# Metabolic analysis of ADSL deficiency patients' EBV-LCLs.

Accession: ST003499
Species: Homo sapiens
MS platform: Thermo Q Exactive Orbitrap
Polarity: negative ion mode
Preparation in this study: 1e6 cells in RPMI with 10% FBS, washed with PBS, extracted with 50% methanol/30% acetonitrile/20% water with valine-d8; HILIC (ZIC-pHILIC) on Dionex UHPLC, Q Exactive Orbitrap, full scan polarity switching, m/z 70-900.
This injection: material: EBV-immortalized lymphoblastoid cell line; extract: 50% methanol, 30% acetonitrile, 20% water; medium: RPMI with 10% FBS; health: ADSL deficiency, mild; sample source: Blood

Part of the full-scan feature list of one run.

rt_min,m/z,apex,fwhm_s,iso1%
14.80,195.906,1.2e6,52,-
14.80,272.884,9.1e5,43,-
14.80,138.020,7.9e5,37,-
14.92,96.970,4.8e6,11,-
14.95,91.022,1.8e6,22,-
14.97,172.958,1.3e6,25,-
14.97,87.045,1.2e6,64,-
15.01,94.981,6.2e6,10,-
15.09,94.981,5.8e6,6,-
15.14,84.009,1.0e6,24,-
15.18,172.958,1.3e6,14,-
15.33,121.030,8.1e5,43,-
15.35,96.970,4.0e6,10,-
15.39,91.022,1.8e6,24,-
15.39,89.025,1.1e6,46,-
15.50,116.929,2.0e6,10,-
15.56,138.020,7.8e5,36,-
15.71,96.970,3.5e6,130,-
15.73,172.958,1.4e6,124,-
15.73,84.009,9.9e5,18,-
15.75,94.981,6.1e6,28,-
15.79,173.104,3.4e6,14,7
15.81,87.045,1.2e6,24,-
15.86,91.022,1.7e6,19,-
15.90,84.009,9.7e5,18,-
15.98,121.030,7.8e5,24,-
16.26,93.035,3.1e6,27,-
16.28,91.022,1.7e6,17,-
16.28,84.009,8.6e5,8,-
16.28,138.020,7.4e5,29,-
16.30,94.981,5.8e6,27,-
16.30,89.025,1.0e6,66,-
16.37,84.009,9.5e5,15,-
16.45,121.030,7.6e5,27,-
16.50,116.929,4.4e6,5,-
16.58,116.929,1.5e6,5,-
16.67,116.929,1.3e6,9,-
16.69,91.022,1.6e6,11,-
16.73,94.981,5.7e6,6,-
16.75,84.009,8.9e5,17,-
16.81,116.929,2.5e6,6,-
16.81,91.022,1.7e6,19,-
16.81,121.030,7.6e5,5,-
16.84,93.035,3.0e6,98,-
16.90,90.971,1.9e6,231,-
16.94,84.009,8.9e5,11,-
16.98,121.030,7.7e5,6,-
17.05,116.929,1.6e6,9,-
17.11,94.981,5.6e6,5,-
17.13,121.030,7.4e5,11,-
17.22,91.022,1.8e6,48,-
17.22,87.045,1.1e6,78,-
17.26,89.025,1.1e6,20,-
17.30,84.009,9.1e5,33,-
17.34,121.030,7.5e5,9,-
17.43,116.929,2.8e6,8,-
17.45,89.024,1.0e6,6,-
17.45,121.030,7.5e5,11,-
17.47,172.958,8.3e5,27,-
17.58,100.986,5.5e6,120,-
17.66,94.981,4.8e6,9,-
17.75,100.986,1.2e7,10,-
17.75,80.012,1.1e6,14,-
17.75,89.024,1.0e6,17,-
17.79,122.968,2.2e6,5,-
17.83,80.012,2.6e6,5,-
17.83,116.929,1.1e6,10,-
17.83,89.024,1.1e6,38,-
17.85,121.030,7.4e5,52,-
17.87,87.045,1.3e6,33,-
17.87,84.009,9.2e5,21,-
17.89,91.022,1.6e6,18,-
17.89,96.988,1.5e6,6,-
17.94,156.943,1.0e6,48,-
17.96,100.986,5.7e7,10,-
18.02,84.991,9.3e5,13,-
18.04,171.960,9.0e5,20,-
18.06,162.960,8.9e7,19,1
18.06,100.986,6.9e7,13,1
18.06,334.896,3.6e7,15,4
18.06,184.968,3.4e7,20,2
18.06,166.957,2.7e7,11,3
18.06,122.968,2.0e7,11,-
18.06,206.950,1.5e7,19,2
18.06,268.924,1.4e7,18,2
18.06,312.915,1.1e7,18,4
18.06,140.978,9.9e6,11,2
18.06,367.882,8.5e6,11,5
18.06,506.832,8.4e6,13,6
18.06,272.922,7.8e6,18,4
18.06,80.012,7.2e6,18,2
18.06,546.825,3.5e6,13,6
18.06,96.988,3.2e6,10,-
18.06,378.886,2.8e6,13,-
18.06,190.955,2.1e6,18,-
18.06,718.762,1.5e6,10,5
18.06,296.919,1.3e6,14,-
18.06,246.942,1.3e6,16,-
18.06,348.388,1.0e6,11,49
18.06,590.815,9.0e5,10,-
